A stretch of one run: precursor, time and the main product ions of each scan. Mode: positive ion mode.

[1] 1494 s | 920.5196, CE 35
660.530 [20%]
677.625 [23%]
678.536 [96%]
679.469 [42%]
680.420 [20%]
690.459 [20%]
771.604 [50%]
772.483 [28%]
788.542 [18%]
789.536 [86%]
790.477 [52%]
903.682 [24%]
904.623 [100%]
905.613 [57%]

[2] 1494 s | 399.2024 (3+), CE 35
199.132 [4%]
227.042 [6%]
485.466 [100%]
542.000 [39%]
727.466 [5%]

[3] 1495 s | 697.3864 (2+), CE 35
399.184 [9%]
460.916 [9%]
474.067 [12%]
577.928 [11%]
581.479 [10%]
609.699 [8%]
633.186 [11%]
639.048 [9%]
650.231 [7%]
680.370 [20%]
683.486 [12%]
804.556 [7%]
920.541 [100%]
1119.846 [9%]

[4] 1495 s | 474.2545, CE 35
228.249 [5%]
229.102 [29%]
246.121 [100%]
295.907 [4%]
297.208 [6%]
324.072 [27%]
342.082 [76%]
396.892 [4%]
438.203 [10%]
439.173 [15%]
456.195 [85%]
457.256 [11%]

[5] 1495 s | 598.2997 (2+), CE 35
368.258 [9%]
485.336 [36%]
541.843 [16%]
580.584 [12%]
589.615 [26%]
727.388 [100%]
728.434 [29%]
810.485 [27%]
855.522 [16%]
939.642 [24%]
969.500 [34%]
970.549 [9%]
1040.578 [21%]
1041.601 [10%]

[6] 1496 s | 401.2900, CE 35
158.002 [5%]
175.121 [78%]
199.128 [7%]
226.985 [17%]
271.220 [6%]
365.441 [17%]
366.382 [100%]
383.285 [15%]
384.297 [35%]

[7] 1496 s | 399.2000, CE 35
199.164 [63%]
200.089 [9%]
227.055 [100%]
228.171 [10%]
243.232 [13%]
257.257 [15%]
316.247 [5%]
339.387 [6%]
378.907 [6%]
384.233 [6%]
386.309 [7%]

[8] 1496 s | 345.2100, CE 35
132.997 [16%]
185.071 [13%]
213.076 [100%]

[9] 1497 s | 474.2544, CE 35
228.993 [37%]
246.104 [100%]
297.177 [5%]
324.125 [27%]
342.097 [87%]
438.329 [7%]
439.282 [14%]
456.215 [77%]
457.268 [10%]

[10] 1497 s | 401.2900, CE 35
158.017 [7%]
175.040 [87%]
199.165 [5%]
227.000 [12%]
271.264 [5%]
366.409 [100%]
383.331 [18%]
384.401 [51%]

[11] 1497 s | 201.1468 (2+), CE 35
85.960 [15%]
175.060 [22%]
227.033 [15%]
288.252 [100%]

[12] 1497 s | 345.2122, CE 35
133.001 [17%]
185.087 [13%]
213.075 [100%]
335.934 [4%]

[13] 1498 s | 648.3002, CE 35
431.189 [5%]
449.200 [100%]
481.230 [5%]
499.326 [13%]
612.280 [12%]
630.391 [21%]

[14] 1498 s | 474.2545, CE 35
229.058 [26%]
246.119 [100%]
324.118 [29%]
342.148 [72%]
438.192 [7%]
439.223 [12%]
456.174 [75%]
457.345 [13%]

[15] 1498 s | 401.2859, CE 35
158.116 [8%]
175.054 [81%]
199.093 [9%]
227.066 [15%]
271.046 [7%]
366.359 [100%]
383.310 [10%]
384.395 [47%]

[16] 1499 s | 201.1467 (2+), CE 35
85.959 [12%]
175.129 [20%]
227.128 [15%]
288.261 [100%]

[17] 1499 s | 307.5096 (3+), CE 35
219.136 [5%]
247.014 [5%]
286.640 [5%]
292.500 [6%]
296.034 [5%]
329.199 [4%]
337.863 [41%]
339.387 [19%]
387.829 [13%]
396.358 [9%]
402.905 [16%]
411.457 [100%]
452.458 [16%]

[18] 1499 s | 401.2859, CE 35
157.966 [8%]
175.054 [100%]
176.167 [23%]
199.052 [7%]
225.240 [7%]
227.039 [18%]
227.979 [10%]
270.145 [12%]
366.400 [68%]
367.439 [79%]
383.468 [10%]
384.273 [45%]
385.409 [50%]
390.013 [11%]

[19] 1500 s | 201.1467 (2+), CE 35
85.926 [13%]
175.099 [24%]
227.063 [14%]
288.238 [100%]

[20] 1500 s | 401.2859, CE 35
158.102 [7%]
175.085 [94%]
176.097 [29%]
198.944 [6%]
225.115 [7%]
226.992 [14%]
228.178 [11%]
270.219 [9%]
271.184 [6%]
272.284 [6%]
366.231 [72%]
367.403 [100%]
384.175 [58%]
385.252 [66%]

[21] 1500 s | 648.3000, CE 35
431.268 [8%]
449.261 [100%]
481.349 [6%]
499.293 [14%]
612.255 [10%]
630.326 [26%]

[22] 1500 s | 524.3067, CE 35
230.124 [10%]
248.231 [26%]
249.149 [5%]
277.087 [11%]
361.388 [4%]
405.219 [30%]
489.317 [10%]
506.373 [100%]

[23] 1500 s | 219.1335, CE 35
132.062 [42%]
173.048 [74%]
201.018 [100%]

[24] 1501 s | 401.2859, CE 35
158.189 [9%]
175.071 [97%]
176.133 [27%]
199.195 [7%]
226.965 [16%]
228.108 [10%]
270.233 [11%]
272.186 [7%]
366.295 [97%]
367.359 [100%]
383.223 [8%]
384.302 [44%]
385.292 [56%]
390.797 [8%]

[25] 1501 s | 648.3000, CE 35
431.218 [7%]
449.280 [100%]
481.195 [6%]
499.325 [17%]
612.333 [10%]
630.290 [23%]

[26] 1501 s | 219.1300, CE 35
131.987 [42%]
173.013 [74%]
201.009 [100%]

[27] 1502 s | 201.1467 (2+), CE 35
85.910 [15%]
175.118 [22%]
227.069 [13%]
288.227 [100%]
289.235 [13%]

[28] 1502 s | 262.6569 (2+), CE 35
120.035 [8%]
129.149 [12%]
136.012 [32%]
146.974 [6%]
232.086 [7%]
240.177 [47%]
245.182 [11%]
248.153 [69%]
249.162 [35%]
253.896 [100%]
277.056 [37%]
343.368 [13%]
361.257 [86%]
423.356 [19%]

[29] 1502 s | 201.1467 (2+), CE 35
85.923 [16%]
175.055 [22%]
227.094 [13%]
288.234 [100%]
289.204 [13%]

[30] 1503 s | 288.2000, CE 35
156.064 [11%]
157.044 [9%]
158.083 [7%]
175.153 [38%]
228.144 [7%]
229.180 [15%]
253.114 [12%]
254.220 [4%]
266.254 [4%]
270.168 [26%]
271.167 [100%]

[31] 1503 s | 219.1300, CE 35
132.073 [39%]
173.039 [77%]
201.060 [100%]

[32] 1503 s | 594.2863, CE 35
347.210 [11%]
358.168 [7%]
376.271 [8%]
430.217 [14%]
446.115 [6%]
448.191 [50%]
558.314 [4%]
559.295 [4%]
576.347 [100%]
577.369 [9%]
584.517 [7%]

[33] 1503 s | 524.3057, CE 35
230.112 [8%]
248.165 [40%]
249.118 [7%]
277.099 [10%]
405.298 [26%]
474.664 [4%]
489.427 [6%]
506.398 [100%]

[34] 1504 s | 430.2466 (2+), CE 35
347.213 [4%]
356.095 [6%]
365.000 [5%]
373.883 [4%]
407.513 [4%]
412.780 [6%]
413.463 [6%]
421.960 [100%]
731.445 [11%]

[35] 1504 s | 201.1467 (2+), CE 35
86.021 [14%]
175.049 [18%]
227.031 [11%]
288.261 [100%]
289.317 [12%]

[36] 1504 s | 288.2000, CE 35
156.057 [10%]
156.980 [9%]
158.044 [6%]
175.019 [39%]
228.266 [13%]
229.139 [14%]
253.123 [11%]
270.215 [27%]
271.201 [100%]

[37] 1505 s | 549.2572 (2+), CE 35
374.287 [30%]
410.446 [18%]
419.244 [66%]
419.872 [16%]
461.996 [21%]
467.043 [18%]
475.966 [88%]
485.245 [16%]
499.420 [15%]
540.324 [61%]
541.090 [100%]
837.484 [51%]
838.468 [19%]
969.420 [35%]

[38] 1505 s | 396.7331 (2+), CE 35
388.440 [100%]
551.342 [15%]
552.408 [5%]
664.431 [28%]
665.477 [6%]

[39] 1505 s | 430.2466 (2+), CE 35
347.489 [4%]
356.026 [7%]
413.341 [6%]
421.925 [100%]
731.445 [9%]

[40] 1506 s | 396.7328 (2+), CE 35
379.455 [5%]
388.454 [100%]
551.328 [18%]
552.369 [4%]
664.448 [30%]
665.452 [7%]

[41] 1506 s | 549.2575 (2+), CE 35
374.347 [20%]
410.763 [12%]
419.405 [53%]
462.003 [23%]
467.073 [12%]
475.955 [65%]
485.202 [13%]
499.386 [11%]
540.649 [100%]
541.484 [11%]
599.459 [12%]
837.461 [28%]
838.443 [15%]
969.430 [19%]

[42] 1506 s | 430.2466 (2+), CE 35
347.347 [6%]
356.081 [6%]
365.099 [7%]
373.829 [4%]
412.681 [6%]
413.480 [6%]
421.991 [100%]
422.932 [6%]
731.447 [12%]

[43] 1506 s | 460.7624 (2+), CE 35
244.143 [23%]
247.058 [15%]
337.743 [15%]
374.347 [42%]
411.494 [46%]
443.369 [21%]
452.216 [100%]
452.841 [29%]
565.019 [75%]
657.565 [15%]
674.451 [62%]
675.558 [24%]
677.526 [34%]
788.637 [15%]

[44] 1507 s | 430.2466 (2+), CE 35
347.473 [4%]
356.022 [6%]
365.089 [7%]
373.762 [6%]
413.134 [8%]
421.947 [100%]
731.438 [10%]

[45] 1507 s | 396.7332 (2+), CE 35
388.414 [100%]
551.365 [19%]
552.445 [5%]
664.413 [29%]
665.436 [7%]

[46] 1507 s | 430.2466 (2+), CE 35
347.426 [6%]
356.036 [6%]
364.979 [6%]
373.991 [5%]
412.748 [4%]
413.562 [7%]
421.934 [100%]
422.864 [6%]
731.441 [11%]

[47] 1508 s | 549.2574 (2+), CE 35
374.377 [11%]
410.533 [15%]
419.496 [59%]
461.961 [18%]
467.036 [11%]
470.287 [9%]
476.001 [82%]
485.376 [18%]
540.684 [100%]
541.513 [20%]
837.472 [27%]
838.513 [14%]
872.321 [10%]
969.478 [28%]

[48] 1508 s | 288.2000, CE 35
156.045 [9%]
157.037 [8%]
157.968 [5%]
175.047 [41%]
228.182 [10%]
229.246 [15%]
253.259 [14%]
266.283 [11%]
270.220 [31%]
271.194 [100%]

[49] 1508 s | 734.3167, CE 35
346.165 [7%]
358.198 [10%]
411.875 [4%]
457.149 [16%]
475.228 [15%]
504.196 [8%]
552.307 [13%]
560.378 [11%]
570.285 [62%]
588.330 [100%]
716.474 [11%]

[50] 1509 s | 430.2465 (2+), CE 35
347.176 [4%]
356.076 [6%]
364.988 [4%]
373.927 [7%]
412.713 [6%]
413.557 [8%]
421.840 [100%]
422.460 [37%]
731.416 [14%]
732.491 [4%]

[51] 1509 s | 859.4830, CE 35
467.539 [33%]
485.495 [17%]
582.509 [9%]
599.474 [19%]
602.442 [36%]
710.528 [16%]
711.413 [18%]
713.460 [15%]
728.509 [100%]
731.450 [27%]
746.428 [12%]
824.587 [9%]
841.614 [56%]
842.549 [61%]

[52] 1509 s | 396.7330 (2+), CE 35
129.059 [5%]
388.532 [100%]
551.351 [15%]
552.483 [5%]
664.403 [29%]
665.426 [11%]

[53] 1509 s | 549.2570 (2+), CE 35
410.633 [13%]
419.394 [50%]
462.093 [21%]
467.076 [14%]
475.953 [90%]
485.156 [19%]
485.931 [11%]
499.305 [11%]
540.647 [100%]
541.519 [29%]
599.383 [13%]
837.434 [36%]
838.511 [13%]
969.411 [21%]

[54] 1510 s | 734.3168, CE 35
346.137 [5%]
358.254 [9%]
441.197 [4%]
457.219 [15%]
475.175 [11%]
504.279 [7%]
552.234 [12%]
560.253 [9%]
570.240 [59%]
588.314 [100%]
698.336 [5%]
716.298 [12%]

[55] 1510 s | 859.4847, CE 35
467.491 [39%]
485.479 [13%]
582.377 [12%]
599.429 [17%]
602.411 [39%]
710.469 [20%]
711.452 [25%]
713.569 [9%]
728.538 [100%]
731.441 [33%]
746.622 [15%]
824.535 [16%]
841.545 [63%]
842.535 [67%]

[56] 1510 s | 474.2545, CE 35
228.984 [32%]
246.135 [100%]
247.146 [29%]
324.117 [19%]
325.171 [11%]
342.083 [71%]
343.108 [31%]
378.417 [8%]
387.431 [19%]
438.222 [8%]
439.222 [14%]
440.268 [7%]
456.220 [83%]
457.185 [44%]

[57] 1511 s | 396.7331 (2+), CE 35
388.449 [100%]
389.377 [6%]
551.393 [15%]
552.408 [5%]
664.426 [35%]
665.470 [11%]

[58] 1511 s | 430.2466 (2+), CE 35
347.535 [5%]
356.082 [4%]
365.069 [7%]
374.163 [5%]
413.114 [7%]
413.838 [5%]
422.155 [100%]
422.955 [16%]
731.553 [7%]
732.458 [8%]

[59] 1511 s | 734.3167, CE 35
346.123 [6%]
358.185 [10%]
457.190 [16%]
475.223 [15%]
504.338 [7%]
542.183 [5%]
552.250 [15%]
560.363 [13%]
570.332 [72%]
588.262 [100%]
698.350 [6%]
699.460 [5%]
716.297 [13%]

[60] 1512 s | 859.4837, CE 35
386.290 [14%]
467.444 [30%]
485.420 [13%]
581.878 [13%]
582.560 [12%]
599.524 [22%]
602.504 [42%]
710.479 [20%]
711.459 [30%]
728.540 [100%]
731.436 [46%]
746.571 [17%]
841.567 [64%]
842.532 [63%]

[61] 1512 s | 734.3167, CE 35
358.238 [10%]
457.107 [12%]
458.141 [11%]
475.286 [15%]
476.245 [13%]
505.259 [9%]
552.180 [9%]
553.282 [16%]
561.364 [8%]
570.211 [44%]
571.228 [76%]
588.344 [75%]
589.349 [100%]
717.315 [22%]

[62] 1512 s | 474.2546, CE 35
229.096 [25%]
230.082 [13%]
246.151 [100%]
247.192 [40%]
297.163 [8%]
324.068 [20%]
325.070 [16%]
342.131 [53%]
343.203 [50%]
387.338 [8%]
440.300 [12%]
456.230 [52%]
457.213 [68%]
458.288 [8%]

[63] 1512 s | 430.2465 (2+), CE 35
347.519 [5%]
356.819 [6%]
365.189 [5%]
374.102 [5%]
413.193 [7%]
413.974 [6%]
422.269 [100%]
422.947 [24%]
731.606 [4%]
732.497 [11%]

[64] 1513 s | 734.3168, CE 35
358.157 [10%]
457.116 [14%]
458.205 [9%]
475.140 [13%]
476.294 [12%]
552.260 [10%]
553.323 [13%]
561.390 [9%]
570.192 [49%]
571.313 [69%]
588.287 [72%]
589.285 [100%]
716.498 [9%]
717.345 [18%]

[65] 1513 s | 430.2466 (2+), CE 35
347.516 [5%]
356.179 [5%]
365.172 [4%]
413.082 [8%]
422.154 [100%]
422.990 [17%]
731.459 [8%]
732.495 [8%]

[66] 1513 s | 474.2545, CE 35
229.072 [27%]
230.170 [8%]
246.118 [100%]
247.178 [25%]
324.091 [23%]
325.162 [10%]
342.090 [66%]
343.218 [29%]
387.377 [11%]
438.218 [9%]
439.175 [17%]
440.215 [7%]
456.229 [83%]
457.240 [52%]

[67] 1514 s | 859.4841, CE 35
339.326 [16%]
386.250 [19%]
467.494 [36%]
599.546 [19%]
602.547 [42%]
603.552 [13%]
711.437 [38%]
728.527 [93%]
729.591 [82%]
731.409 [37%]
824.567 [30%]
841.806 [53%]
842.691 [100%]
843.608 [32%]

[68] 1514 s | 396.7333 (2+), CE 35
388.475 [100%]
389.385 [4%]
551.385 [14%]
552.406 [6%]
664.426 [26%]
665.545 [11%]

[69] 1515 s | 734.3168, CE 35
358.230 [7%]
457.135 [12%]
458.106 [10%]
475.269 [12%]
476.296 [12%]
552.217 [6%]
553.276 [13%]
561.400 [11%]
570.255 [33%]
571.263 [64%]
588.196 [53%]
589.218 [100%]
699.455 [6%]
717.348 [17%]

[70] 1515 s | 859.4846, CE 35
386.233 [18%]
467.477 [35%]
582.411 [27%]
599.536 [16%]
602.355 [37%]
710.508 [16%]
711.485 [25%]
712.467 [15%]
728.470 [92%]
729.483 [44%]
731.454 [34%]
841.570 [57%]
842.541 [100%]
843.592 [41%]

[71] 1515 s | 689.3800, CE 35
357.251 [17%]
425.195 [8%]
436.236 [6%]
453.275 [13%]
454.302 [10%]
456.244 [10%]
471.295 [18%]
548.571 [10%]
556.523 [23%]
566.393 [29%]
567.343 [27%]
584.438 [100%]
671.468 [54%]
672.515 [21%]

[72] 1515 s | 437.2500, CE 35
197.205 [6%]
239.136 [57%]
256.220 [64%]
274.191 [100%]
321.230 [11%]
327.869 [8%]
370.192 [5%]
378.154 [14%]
392.418 [17%]
401.704 [8%]
402.396 [26%]
419.367 [12%]
420.399 [20%]
427.731 [12%]

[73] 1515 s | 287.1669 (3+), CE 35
265.882 [71%]
271.885 [96%]
272.781 [9%]
275.137 [41%]
316.301 [4%]
347.162 [7%]
356.092 [5%]
364.834 [100%]
373.040 [15%]
421.854 [8%]

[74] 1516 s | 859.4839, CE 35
467.455 [28%]
485.276 [18%]
582.417 [18%]
599.472 [17%]
602.463 [41%]
710.688 [17%]
711.463 [22%]
728.493 [100%]
729.548 [42%]
731.490 [29%]
824.426 [16%]
841.591 [51%]
842.580 [79%]
843.583 [35%]

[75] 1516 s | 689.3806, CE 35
343.224 [6%]
357.265 [18%]
436.449 [7%]
453.313 [12%]
454.343 [8%]
455.856 [8%]
471.451 [14%]
549.433 [6%]
556.379 [18%]
566.370 [29%]
567.373 [26%]
584.386 [100%]
671.446 [46%]
672.498 [17%]

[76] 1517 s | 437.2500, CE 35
197.025 [7%]
239.220 [61%]
256.195 [66%]
274.201 [100%]
321.255 [14%]
327.977 [6%]
378.145 [9%]
392.229 [14%]
402.296 [30%]
403.459 [7%]
419.307 [14%]
420.376 [25%]
425.507 [8%]
428.036 [12%]

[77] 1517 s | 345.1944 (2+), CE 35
132.945 [11%]
185.117 [10%]
213.089 [76%]
292.752 [9%]
336.289 [100%]
471.396 [10%]
584.452 [77%]

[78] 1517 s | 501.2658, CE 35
185.006 [11%]
203.135 [23%]
253.894 [4%]
256.094 [7%]
299.138 [100%]
300.089 [5%]
317.150 [78%]
396.302 [8%]
441.131 [10%]
483.243 [45%]
484.272 [28%]

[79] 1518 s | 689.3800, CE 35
325.337 [5%]
357.276 [18%]
453.366 [15%]
454.421 [6%]
456.367 [10%]
471.240 [11%]
549.408 [6%]
556.473 [18%]
566.397 [27%]
567.488 [19%]
584.515 [100%]
654.480 [7%]
671.386 [61%]
672.532 [23%]

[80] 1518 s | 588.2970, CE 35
226.069 [9%]
244.091 [24%]
327.226 [10%]
358.091 [9%]
359.309 [11%]
376.137 [36%]
385.181 [5%]
428.384 [13%]
439.198 [14%]
456.217 [100%]
500.254 [9%]
553.284 [10%]
570.238 [22%]
571.317 [55%]

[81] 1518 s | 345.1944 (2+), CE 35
133.036 [11%]
185.166 [12%]
213.093 [75%]
292.643 [9%]
336.243 [100%]
336.882 [12%]
471.349 [7%]
584.393 [78%]

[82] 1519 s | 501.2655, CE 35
157.035 [7%]
185.181 [9%]
203.067 [24%]
254.145 [5%]
256.028 [5%]
281.208 [4%]
299.160 [100%]
317.230 [76%]
396.134 [8%]
441.144 [4%]
483.284 [45%]
484.286 [17%]

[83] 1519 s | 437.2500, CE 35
197.155 [7%]
239.142 [61%]
256.184 [63%]
274.189 [100%]
321.143 [13%]
327.917 [5%]
378.372 [12%]
401.413 [8%]
402.330 [34%]
403.287 [5%]
419.194 [11%]
420.372 [26%]
425.446 [7%]
427.854 [11%]

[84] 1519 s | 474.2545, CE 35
229.081 [25%]
246.126 [100%]
324.011 [21%]
342.102 [80%]
378.325 [4%]
438.215 [11%]
439.247 [14%]
456.199 [80%]
457.322 [10%]

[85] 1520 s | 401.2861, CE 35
158.104 [5%]
175.117 [77%]
199.168 [8%]
227.070 [13%]
271.099 [8%]
365.319 [8%]
366.310 [100%]
383.256 [11%]
384.307 [41%]

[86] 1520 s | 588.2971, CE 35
225.986 [9%]
244.073 [28%]
327.270 [14%]
343.164 [6%]
359.123 [7%]
376.171 [34%]
428.220 [12%]
439.171 [17%]
456.228 [100%]
500.228 [7%]
553.190 [8%]
554.306 [6%]
570.293 [25%]
571.400 [60%]

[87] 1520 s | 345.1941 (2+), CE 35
132.911 [11%]
185.127 [8%]
213.003 [64%]
278.695 [5%]
292.667 [10%]
327.443 [4%]
336.310 [100%]
471.388 [5%]
584.413 [79%]

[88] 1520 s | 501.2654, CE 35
184.967 [11%]
203.093 [18%]
254.172 [5%]
256.072 [4%]
299.116 [100%]
300.207 [5%]
317.220 [70%]
396.208 [9%]
441.270 [5%]
483.324 [40%]
484.329 [23%]
492.177 [4%]

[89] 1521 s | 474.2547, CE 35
229.061 [29%]
246.083 [100%]
324.032 [22%]
342.136 [73%]
438.227 [10%]
439.181 [12%]
456.191 [77%]
457.242 [14%]

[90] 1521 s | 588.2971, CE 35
226.092 [6%]
244.136 [24%]
327.202 [11%]
358.193 [4%]
359.187 [7%]
376.221 [36%]
411.170 [5%]
428.318 [9%]
439.293 [11%]
456.207 [100%]
553.252 [5%]
570.281 [16%]
571.291 [49%]

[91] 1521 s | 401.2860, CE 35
158.068 [8%]
175.042 [90%]
199.164 [9%]
227.101 [14%]
271.210 [9%]
366.323 [100%]
367.313 [5%]
383.271 [19%]
384.422 [52%]

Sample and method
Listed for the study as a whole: food metagenome, blank sample
MS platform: LTQ-FT (Thermo Fisher Scientific)
This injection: food: Cheeses (processed); organism: food metagenome
Data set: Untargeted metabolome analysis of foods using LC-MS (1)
